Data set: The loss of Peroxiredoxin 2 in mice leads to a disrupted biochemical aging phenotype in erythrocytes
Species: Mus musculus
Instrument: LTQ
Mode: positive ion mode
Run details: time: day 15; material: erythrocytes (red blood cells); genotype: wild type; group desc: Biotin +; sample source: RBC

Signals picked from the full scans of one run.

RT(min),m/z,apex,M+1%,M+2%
5.50,186.2,4.1e4,-,-
5.50,647.9,4.1e4,-,-
5.50,506.3,4.0e4,-,-
5.50,875.4,3.9e4,-,-
5.50,624.5,3.5e4,-,-
5.50,742.3,3.0e4,-,-
5.50,189.2,2.8e4,-,-
5.50,494.2,2.5e4,-,-
5.50,789.6,1.8e4,-,-
5.50,250.3,1.7e4,-,-
5.50,276.2,1.7e4,-,-
5.50,254.2,1.6e4,-,-
5.50,214.2,1.3e4,-,-
5.50,450.1,8.7e4,41,-
5.50,320.2,8.3e4,-,-
5.50,842.6,7.9e4,72,-
5.50,844.6,6.6e4,-,-
5.50,604.4,4.8e4,-,-
5.50,560.3,4.4e4,-,-
5.50,610.6,3.0e4,-,-
5.50,762.5,2.8e4,-,-
5.50,495.1,2.4e4,-,-
5.50,696.6,2.1e4,-,-
5.50,643.5,2.0e4,-,-
5.50,766.0,1.8e4,-,-
5.50,153.2,1.7e4,-,-
5.51,516.3,5.7e4,-,-
5.51,864.4,4.2e4,-,-
5.51,554.4,4.0e4,-,-
5.51,609.7,3.5e4,-,-
5.51,298.2,3.1e4,-,-
5.51,760.0,2.6e4,-,-
5.51,230.1,2.4e4,-,-
5.51,216.2,1.7e4,-,-
5.52,476.3,6.5e4,-,-
5.52,607.4,3.8e4,64,-
5.52,742.7,3.4e4,-,-
5.52,668.4,2.9e4,-,-
5.52,225.3,2.1e4,-,-
5.52,744.7,4.3e4,-,-
5.52,768.6,3.1e4,-,-
5.52,709.0,2.6e4,-,-
5.52,249.2,2.3e4,-,-
5.52,702.4,2.0e4,-,-
5.53,650.1,7.7e4,-,-
5.53,776.6,4.2e4,-,-
5.53,159.1,2.5e4,-,-
5.53,935.0,1.3e4,-,-
5.54,638.4,6.9e4,-,-
5.54,878.5,4.9e4,48,-
5.54,760.4,4.3e4,49,-
5.54,580.4,3.4e4,-,-
5.54,688.2,2.7e4,-,-
5.54,743.6,2.6e4,-,-
5.54,765.6,2.4e4,-,-
5.54,888.7,1.6e4,-,-
5.54,594.3,8.8e4,-,-
5.54,856.6,8.1e4,76,-
5.54,855.6,7.6e4,-,-
5.54,796.6,7.3e4,53,-
5.54,778.5,7.1e4,-,-
5.54,471.4,7.0e4,-,-
5.54,854.6,6.6e4,-,-
5.54,617.6,6.4e4,-,-
5.54,651.4,5.5e4,-,-
5.54,846.6,4.9e4,-,-
5.54,798.6,4.8e4,-,-
5.54,672.6,4.5e4,-,-
5.54,644.5,4.2e4,-,-
5.54,556.5,4.0e4,-,-
5.54,865.7,3.7e4,-,-
5.54,349.4,3.6e4,-,-
5.54,916.7,3.3e4,-,-
5.54,862.4,3.2e4,-,-
5.54,873.1,3.1e4,-,-
5.54,880.5,3.1e4,-,-
5.54,739.6,2.9e4,-,-
5.54,874.3,2.8e4,-,-
5.54,178.2,2.8e4,-,-
5.54,900.3,2.8e4,-,-
5.54,700.4,2.7e4,-,-
5.54,191.2,2.2e4,-,-
5.54,574.6,2.1e4,-,-
5.54,277.3,2.1e4,-,-
5.54,233.2,1.9e4,-,-
5.54,222.2,1.5e4,-,-
5.55,378.4,8.8e4,-,-
5.55,784.4,8.0e4,-,-
5.55,333.2,6.9e4,-,-
5.55,473.4,5.8e4,-,-
5.55,622.3,5.7e4,63,-
5.55,509.2,5.4e4,-,-
5.55,752.6,5.3e4,-,-
5.55,847.7,4.8e4,71,-
5.55,754.4,4.6e4,-,-
5.55,643.4,4.5e4,-,-
5.55,561.5,4.4e4,-,-
5.55,782.7,4.3e4,-,-
5.55,534.3,3.3e4,-,-
5.55,780.6,3.2e4,-,-
5.55,786.6,3.2e4,79,-
5.55,605.5,3.2e4,-,-
5.55,658.4,2.8e4,-,-
5.55,747.5,2.8e4,-,-
5.55,690.3,2.6e4,-,-
5.55,527.3,2.6e4,-,-
5.55,557.5,2.5e4,-,-
5.55,905.3,2.3e4,-,-
5.55,595.6,2.1e4,-,-
5.55,226.2,2.1e4,-,-
5.55,253.3,1.9e4,-,-
5.55,237.2,1.8e4,-,-
5.55,677.3,1.7e4,-,-
5.55,932.4,1.7e4,-,-
5.55,155.2,1.7e4,-,-
5.55,261.3,1.7e4,-,-
5.55,193.2,1.6e4,-,-
5.56,335.2,6.6e4,-,-
5.56,512.3,5.8e4,47,-
5.56,805.5,3.4e4,-,-
5.56,604.1,3.2e4,-,-
5.56,461.3,3.0e4,-,-
5.56,876.4,2.7e4,-,-
5.56,564.2,2.6e4,-,-
5.56,689.5,2.2e4,-,-
5.56,291.5,2.2e4,-,-
5.56,163.2,2.0e4,-,-
5.56,240.2,2.0e4,-,-
5.56,352.3,1.8e4,-,-
5.56,158.2,1.8e4,-,-
5.56,385.5,9.1e4,-,-
5.56,341.3,8.3e4,-,-
5.56,380.2,8.1e4,-,-
5.56,665.5,7.3e4,62,18
5.56,297.3,5.4e4,-,-
5.56,371.2,5.0e4,-,-
5.56,306.2,4.4e4,-,-
5.56,611.4,4.3e4,-,-
5.56,451.5,4.0e4,-,-
5.56,540.1,3.4e4,-,-
5.56,487.3,3.1e4,-,-
5.56,781.7,2.9e4,-,-
5.56,436.1,2.8e4,-,-
5.56,543.3,2.3e4,-,-
5.56,251.2,2.3e4,-,-
5.56,745.5,1.5e4,-,-
5.57,870.6,5.9e4,-,-
5.57,486.2,5.8e4,-,-
5.57,366.3,4.6e4,-,-
5.57,863.2,4.0e4,-,-
5.57,491.4,4.0e4,-,-
5.57,864.0,3.7e4,85,-
5.57,289.2,1.8e4,-,-
5.57,508.2,4.3e4,-,-
5.57,351.2,3.2e4,-,-
5.57,314.5,2.4e4,-,-
5.57,236.2,1.6e4,-,-
5.58,695.2,5.7e4,-,-
5.58,542.3,2.7e4,-,-
5.58,619.6,2.6e4,-,-
5.58,697.5,2.5e4,-,-
5.58,437.2,2.2e4,-,-
5.58,624.5,2.1e4,-,-
5.58,219.2,1.9e4,-,-
5.58,290.2,1.6e4,-,-
5.58,258.1,1.5e4,-,-
5.58,221.2,1.5e4,-,-
5.58,254.2,1.3e4,-,-
5.58,711.2,1.3e4,-,-
5.59,400.4,1.9e4,-,-
5.59,296.3,1.9e4,-,-
5.59,694.4,6.7e4,-,-
5.59,556.2,5.5e4,-,-
5.59,220.1,2.4e4,-,-
5.59,408.5,2.4e4,-,-
5.59,727.4,2.3e4,-,-
5.59,451.0,2.0e4,-,-
5.59,777.8,1.8e4,-,-
5.59,729.8,1.7e4,-,-
5.60,650.4,8.1e4,-,-
5.60,696.7,4.3e4,-,-
5.61,608.4,1.3e4,-,-
5.61,228.3,1.3e4,-,-
5.61,706.5,8.5e4,46,22
5.61,745.6,3.1e4,-,-
5.62,726.4,4.8e4,-,-
5.62,404.3,3.1e4,-,-
5.62,715.2,2.6e4,-,-
5.62,408.7,1.9e4,-,-
5.62,786.4,1.6e4,-,-
5.62,386.2,1.2e4,-,-
5.62,658.5,1.2e4,-,-
5.63,723.5,7.0e4,50,-
5.63,769.4,2.9e4,-,-
5.63,725.6,7.6e4,60,-
5.63,893.3,6.6e4,21,-
5.63,900.7,2.4e4,-,-
5.63,539.6,2.4e4,-,-
5.63,477.3,2.1e4,-,-
5.63,729.5,1.8e4,-,-
